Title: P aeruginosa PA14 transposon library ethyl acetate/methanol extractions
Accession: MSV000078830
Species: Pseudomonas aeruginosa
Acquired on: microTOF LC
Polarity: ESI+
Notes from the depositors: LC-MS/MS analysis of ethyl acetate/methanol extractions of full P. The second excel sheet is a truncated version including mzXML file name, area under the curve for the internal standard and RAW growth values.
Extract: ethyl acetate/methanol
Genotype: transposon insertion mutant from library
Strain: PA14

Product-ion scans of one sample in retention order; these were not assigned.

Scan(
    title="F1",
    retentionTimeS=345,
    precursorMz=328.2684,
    peakList={146.063: 6, 159.070: 12, 162.063: 7, 172.071: 18, 173.068: 6, 231.051: 6, 237.107: 7, 291.151: 7, 326.247: 15, 328.267: 100}
)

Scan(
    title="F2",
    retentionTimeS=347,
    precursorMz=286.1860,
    peakList={146.069: 15, 147.069: 13, 159.066: 12, 175.064: 100, 176.066: 16, 184.078: 10, 186.055: 75, 188.072: 9, 189.079: 18, 214.089: 14}
)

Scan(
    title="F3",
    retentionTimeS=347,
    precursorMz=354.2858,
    peakList={77.001: 24, 159.071: 54, 172.076: 100, 173.085: 21, 184.081: 34, 186.092: 44, 194.107: 27, 242.159: 28, 342.166: 22, 352.265: 41}
)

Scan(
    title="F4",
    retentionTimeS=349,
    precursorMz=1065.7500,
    peakList={153.129: 53, 171.139: 99, 172.139: 13, 181.158: 54, 189.148: 31, 199.171: 100, 217.179: 40, 293.123: 22, 369.300: 31, 387.311: 31}
)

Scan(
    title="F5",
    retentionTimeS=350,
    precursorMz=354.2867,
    peakList={146.109: 23, 153.023: 16, 159.066: 13, 172.074: 100, 184.081: 19, 186.094: 45, 204.117: 15, 231.061: 16, 238.119: 14, 352.258: 89}
)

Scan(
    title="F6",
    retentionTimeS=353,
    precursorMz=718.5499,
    peakList={69.068: 9, 99.080: 8, 124.016: 8, 266.259: 15, 313.269: 8, 568.799: 10, 575.498: 26, 577.517: 100, 578.524: 22, 579.521: 12}
)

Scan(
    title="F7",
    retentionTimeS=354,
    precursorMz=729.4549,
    peakList={239.165: 40, 315.107: 83, 333.134: 23, 437.320: 99, 438.325: 51, 531.283: 31, 583.388: 50, 685.430: 100, 686.442: 67, 687.439: 22}
)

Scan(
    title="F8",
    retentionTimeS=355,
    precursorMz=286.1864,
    peakList={159.067: 19, 172.077: 34, 174.050: 20, 175.064: 97, 183.067: 18, 186.055: 100, 188.072: 83, 189.082: 19, 201.080: 19, 202.089: 20}
)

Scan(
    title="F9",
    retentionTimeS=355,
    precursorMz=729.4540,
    peakList={315.106: 97, 333.122: 16, 363.164: 14, 437.328: 78, 438.320: 51, 531.284: 16, 532.281: 23, 583.384: 26, 685.434: 100, 686.434: 79}
)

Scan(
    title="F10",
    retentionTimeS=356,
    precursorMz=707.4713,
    peakList={143.104: 10, 147.065: 14, 153.126: 12, 163.147: 38, 164.152: 10, 171.066: 12, 171.139: 21, 181.158: 100, 199.169: 61, 209.189: 11}
)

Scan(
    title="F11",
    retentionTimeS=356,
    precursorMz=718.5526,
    peakList={95.086: 18, 124.136: 10, 308.294: 13, 339.306: 10, 364.655: 9, 407.254: 9, 575.506: 13, 576.501: 15, 577.517: 100, 578.524: 40}
)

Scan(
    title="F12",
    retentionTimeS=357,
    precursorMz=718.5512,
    peakList={95.086: 16, 125.133: 13, 239.232: 14, 240.258: 13, 247.244: 12, 339.291: 15, 575.493: 14, 577.518: 100, 578.526: 40, 579.532: 20}
)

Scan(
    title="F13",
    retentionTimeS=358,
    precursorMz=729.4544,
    peakList={380.041: 7, 416.229: 7, 437.329: 20, 438.314: 10, 531.292: 8, 684.303: 7, 685.438: 100, 686.437: 75, 687.447: 14, 688.439: 8}
)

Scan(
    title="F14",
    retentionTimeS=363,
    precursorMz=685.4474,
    peakList={354.269: 46, 367.338: 100, 408.219: 41, 421.251: 41, 496.279: 100, 551.376: 52, 577.268: 54}
)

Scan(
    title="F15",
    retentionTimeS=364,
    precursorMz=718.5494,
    peakList={93.070: 9, 128.116: 8, 239.242: 14, 265.246: 21, 575.510: 19, 576.491: 14, 577.517: 100, 578.522: 29, 579.536: 20, 618.169: 7}
)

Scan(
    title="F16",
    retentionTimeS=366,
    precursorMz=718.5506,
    peakList={151.144: 6, 199.165: 7, 239.233: 19, 283.247: 7, 313.275: 15, 339.297: 11, 342.213: 7, 575.505: 9, 577.514: 100, 578.520: 42}
)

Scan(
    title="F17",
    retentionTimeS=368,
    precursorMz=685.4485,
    peakList={311.284: 8, 440.206: 6, 496.292: 11, 552.333: 7, 685.442: 100}
)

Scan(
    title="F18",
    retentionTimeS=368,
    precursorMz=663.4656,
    peakList={383.136: 39, 439.199: 61, 440.200: 18, 495.262: 100, 496.275: 50, 551.323: 55, 552.335: 33, 607.383: 26, 608.396: 12, 663.462: 12}
)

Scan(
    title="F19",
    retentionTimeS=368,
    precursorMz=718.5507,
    peakList={239.237: 19, 240.238: 14, 265.251: 15, 308.283: 11, 313.274: 11, 321.274: 11, 455.217: 12, 576.499: 16, 577.520: 100, 578.522: 30}
)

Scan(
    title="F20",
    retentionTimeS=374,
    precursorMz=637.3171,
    peakList={147.121: 22, 239.053: 13, 337.023: 78, 338.022: 15, 393.084: 48, 394.090: 13, 525.181: 54, 526.189: 12, 581.242: 100, 582.250: 30}
)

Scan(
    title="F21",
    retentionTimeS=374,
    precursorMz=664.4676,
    peakList={327.076: 8, 383.137: 33, 384.151: 8, 439.201: 48, 440.212: 14, 495.265: 100, 496.275: 24, 551.329: 97, 552.328: 42, 607.390: 24}
)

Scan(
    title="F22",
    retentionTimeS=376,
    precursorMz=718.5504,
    peakList={79.051: 9, 109.104: 8, 265.258: 14, 282.279: 15, 309.297: 10, 339.283: 14, 340.305: 9, 575.500: 31, 577.518: 100, 578.527: 29}
)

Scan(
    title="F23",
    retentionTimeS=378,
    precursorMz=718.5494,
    peakList={109.104: 6, 149.140: 6, 239.236: 12, 265.247: 12, 282.286: 10, 313.267: 8, 575.505: 9, 577.515: 100, 578.517: 29, 579.527: 8}
)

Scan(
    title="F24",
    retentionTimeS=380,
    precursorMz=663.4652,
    peakList={327.079: 11, 383.139: 46, 384.140: 8, 439.200: 58, 440.203: 23, 495.264: 100, 496.264: 20, 551.322: 80, 552.327: 19, 607.389: 35}
)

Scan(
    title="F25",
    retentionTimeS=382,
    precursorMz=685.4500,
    peakList={243.091: 56, 251.077: 37, 311.295: 44, 354.319: 58, 384.157: 100, 385.190: 40, 440.206: 62, 496.272: 96, 553.331: 40, 609.387: 67}
)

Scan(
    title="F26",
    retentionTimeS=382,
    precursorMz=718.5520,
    peakList={237.214: 5, 239.237: 15, 265.253: 11, 282.280: 8, 308.292: 5, 339.285: 6, 575.502: 13, 577.518: 100, 578.520: 38, 579.511: 5}
)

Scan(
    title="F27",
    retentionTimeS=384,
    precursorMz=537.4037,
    peakList={85.101: 88, 111.124: 29, 123.118: 37, 239.238: 45, 257.245: 36, 259.242: 32, 265.260: 100, 327.193: 38, 369.199: 32, 496.289: 100}
)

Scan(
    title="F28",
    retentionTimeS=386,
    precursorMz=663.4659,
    peakList={327.080: 17, 383.140: 37, 439.202: 58, 440.206: 18, 495.264: 100, 496.271: 33, 551.327: 67, 552.328: 21, 607.388: 35, 608.387: 12}
)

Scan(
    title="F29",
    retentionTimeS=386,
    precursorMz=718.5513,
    peakList={121.101: 5, 239.235: 8, 265.255: 10, 282.287: 12, 308.298: 6, 575.499: 9, 576.514: 7, 577.517: 100, 578.520: 30, 579.531: 7}
)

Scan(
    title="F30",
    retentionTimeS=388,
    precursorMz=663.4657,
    peakList={383.137: 28, 384.145: 9, 439.201: 60, 440.205: 13, 495.264: 100, 496.271: 16, 551.330: 76, 552.327: 17, 607.395: 23, 608.386: 8}
)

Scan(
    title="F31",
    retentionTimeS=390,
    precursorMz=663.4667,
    peakList={307.113: 9, 327.075: 13, 383.141: 39, 439.199: 56, 440.208: 24, 495.265: 85, 496.265: 35, 551.327: 100, 552.332: 25, 607.394: 32}
)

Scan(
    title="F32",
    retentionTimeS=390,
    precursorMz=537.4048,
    peakList={154.905: 78, 255.082: 65, 258.166: 81, 276.167: 70, 294.315: 62, 370.214: 78, 373.089: 68, 493.328: 59, 496.288: 100, 497.287: 59}
)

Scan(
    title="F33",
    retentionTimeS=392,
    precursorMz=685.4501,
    peakList={169.996: 51, 244.146: 41, 259.160: 36, 440.206: 84, 442.201: 36, 497.272: 100, 551.326: 32, 609.407: 56, 638.732: 34, 678.445: 39}
)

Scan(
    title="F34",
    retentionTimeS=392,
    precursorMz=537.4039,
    peakList={204.043: 54, 277.174: 57, 288.191: 74, 369.196: 100, 371.208: 72}
)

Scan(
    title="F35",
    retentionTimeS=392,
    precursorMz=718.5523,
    peakList={149.098: 6, 155.008: 5, 239.232: 12, 265.256: 10, 282.280: 20, 339.287: 6, 575.516: 10, 577.517: 100, 578.521: 28, 579.527: 10}
)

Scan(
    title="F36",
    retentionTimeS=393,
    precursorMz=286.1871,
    peakList={146.058: 35, 147.069: 38, 159.074: 31, 175.063: 69, 185.128: 25, 186.054: 100, 187.056: 56, 188.069: 44, 214.086: 34, 284.292: 44}
)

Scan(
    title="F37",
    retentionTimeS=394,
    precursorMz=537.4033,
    peakList={191.037: 26, 256.173: 22, 270.089: 28, 296.180: 29, 369.209: 100, 528.302: 32}
)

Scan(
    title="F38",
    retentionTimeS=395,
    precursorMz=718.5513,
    peakList={83.084: 13, 95.085: 12, 239.239: 19, 265.253: 14, 308.297: 14, 339.294: 11, 575.491: 10, 577.519: 100, 578.514: 45, 579.520: 13}
)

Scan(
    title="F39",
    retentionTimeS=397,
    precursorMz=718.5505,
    peakList={97.104: 8, 239.235: 11, 265.253: 13, 282.285: 12, 308.289: 13, 339.285: 21, 480.306: 9, 577.520: 100, 578.520: 51, 579.524: 17}
)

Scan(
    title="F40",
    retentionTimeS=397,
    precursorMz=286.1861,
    peakList={130.064: 16, 147.073: 23, 174.050: 14, 175.071: 68, 176.070: 14, 186.059: 100, 187.058: 32, 188.068: 31, 214.098: 14, 227.191: 15}
)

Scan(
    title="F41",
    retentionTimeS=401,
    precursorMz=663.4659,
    peakList={327.080: 15, 383.142: 44, 384.144: 10, 439.202: 60, 440.204: 12, 495.265: 100, 496.270: 23, 551.331: 81, 552.330: 16, 607.394: 28}
)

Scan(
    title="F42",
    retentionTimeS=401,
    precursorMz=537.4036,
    peakList={185.067: 25, 260.168: 33, 286.175: 43, 316.230: 36, 369.205: 100, 505.838: 42, 534.769: 33}
)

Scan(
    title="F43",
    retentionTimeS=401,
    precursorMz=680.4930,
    peakList={383.147: 24, 396.926: 10, 419.226: 10, 439.206: 48, 495.266: 100, 496.277: 28, 551.327: 57, 552.340: 15, 607.393: 73, 608.401: 16}
)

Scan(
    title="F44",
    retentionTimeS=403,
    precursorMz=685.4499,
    peakList={89.056: 60, 179.124: 68, 354.310: 55, 440.212: 80, 496.278: 57, 529.299: 62, 552.331: 100, 579.704: 68, 608.406: 55, 623.345: 55}
)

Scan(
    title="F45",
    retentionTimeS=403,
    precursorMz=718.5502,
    peakList={135.114: 7, 239.236: 10, 265.261: 8, 282.282: 23, 308.295: 8, 309.314: 7, 480.306: 7, 577.518: 100, 578.517: 32, 579.521: 10}
)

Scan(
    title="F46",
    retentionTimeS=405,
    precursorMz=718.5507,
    peakList={121.103: 10, 239.235: 17, 265.254: 11, 308.282: 8, 339.287: 9, 575.513: 7, 576.516: 8, 577.523: 100, 578.531: 27, 579.513: 8}
)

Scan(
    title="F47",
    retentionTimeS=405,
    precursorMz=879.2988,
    peakList={116.054: 15, 172.117: 50, 217.100: 9, 286.034: 7, 471.103: 100, 472.108: 25, 473.100: 76, 474.103: 14, 537.692: 5, 584.627: 5}
)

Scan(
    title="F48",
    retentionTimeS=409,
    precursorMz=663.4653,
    peakList={327.074: 6, 383.139: 39, 439.200: 71, 440.202: 19, 495.265: 100, 496.271: 33, 551.327: 71, 552.334: 21, 607.386: 26, 608.377: 14}
)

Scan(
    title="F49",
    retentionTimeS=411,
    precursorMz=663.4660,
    peakList={327.078: 9, 383.142: 28, 439.200: 48, 440.206: 24, 495.264: 100, 496.264: 30, 551.327: 100, 552.329: 35, 607.382: 29, 608.389: 20}
)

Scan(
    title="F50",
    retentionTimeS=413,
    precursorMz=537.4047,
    peakList={142.065: 40, 151.152: 34, 233.148: 59, 263.250: 34, 286.171: 40, 306.132: 34, 322.838: 38, 369.203: 100, 496.192: 63, 521.322: 53}
)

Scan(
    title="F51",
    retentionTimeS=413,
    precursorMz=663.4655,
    peakList={327.078: 12, 383.138: 38, 439.203: 69, 440.198: 14, 495.262: 98, 496.272: 21, 551.328: 100, 552.328: 23, 607.387: 33, 608.395: 14}
)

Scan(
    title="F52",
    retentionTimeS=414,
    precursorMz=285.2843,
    peakList={174.050: 10, 175.064: 21, 184.080: 10, 186.053: 100, 188.074: 20, 189.076: 11, 198.078: 11, 200.083: 11, 201.077: 9, 202.090: 12}
)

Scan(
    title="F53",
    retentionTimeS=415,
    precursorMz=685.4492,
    peakList={168.007: 54, 351.087: 71, 384.135: 54, 497.273: 60, 532.354: 54, 553.320: 64, 643.288: 100, 644.297: 100, 645.291: 64, 656.756: 53}
)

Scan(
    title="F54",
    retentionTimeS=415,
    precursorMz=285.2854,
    peakList={132.042: 20, 146.055: 19, 159.065: 25, 170.104: 20, 174.050: 31, 175.066: 100, 186.056: 61, 187.064: 19, 198.090: 21, 203.080: 23}
)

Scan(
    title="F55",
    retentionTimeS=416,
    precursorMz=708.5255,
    peakList={383.142: 20, 439.204: 100, 495.266: 91, 496.269: 45, 551.330: 48, 552.324: 20, 607.395: 78, 608.395: 39, 663.451: 49, 664.460: 24}
)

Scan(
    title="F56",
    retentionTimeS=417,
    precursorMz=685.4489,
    peakList={123.116: 5, 272.158: 5, 376.180: 5, 403.737: 4, 552.329: 5, 643.296: 100, 644.294: 41, 645.301: 9, 667.207: 7, 683.237: 5}
)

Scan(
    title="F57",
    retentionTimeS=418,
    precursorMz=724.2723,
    peakList={359.038: 4, 399.082: 5, 551.314: 4, 667.208: 5, 683.237: 37, 684.238: 18, 685.230: 26, 685.438: 100, 686.233: 6, 686.439: 25}
)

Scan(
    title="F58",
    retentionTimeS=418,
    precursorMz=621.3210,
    peakList={215.149: 22, 223.050: 95, 271.208: 22, 279.116: 100, 335.176: 24, 377.090: 21, 453.122: 28, 454.130: 21, 509.189: 83, 510.185: 17}
)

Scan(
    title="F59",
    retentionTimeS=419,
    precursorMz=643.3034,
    peakList={85.101: 4, 143.089: 4, 223.060: 5, 250.179: 4, 281.133: 4, 375.161: 8, 413.269: 5, 428.292: 4, 473.139: 4, 643.295: 100}
)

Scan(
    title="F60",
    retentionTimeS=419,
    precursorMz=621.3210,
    peakList={193.042: 18, 215.143: 35, 223.050: 44, 241.061: 20, 243.171: 17, 271.211: 17, 279.111: 88, 335.164: 19, 453.126: 33, 509.183: 100}
)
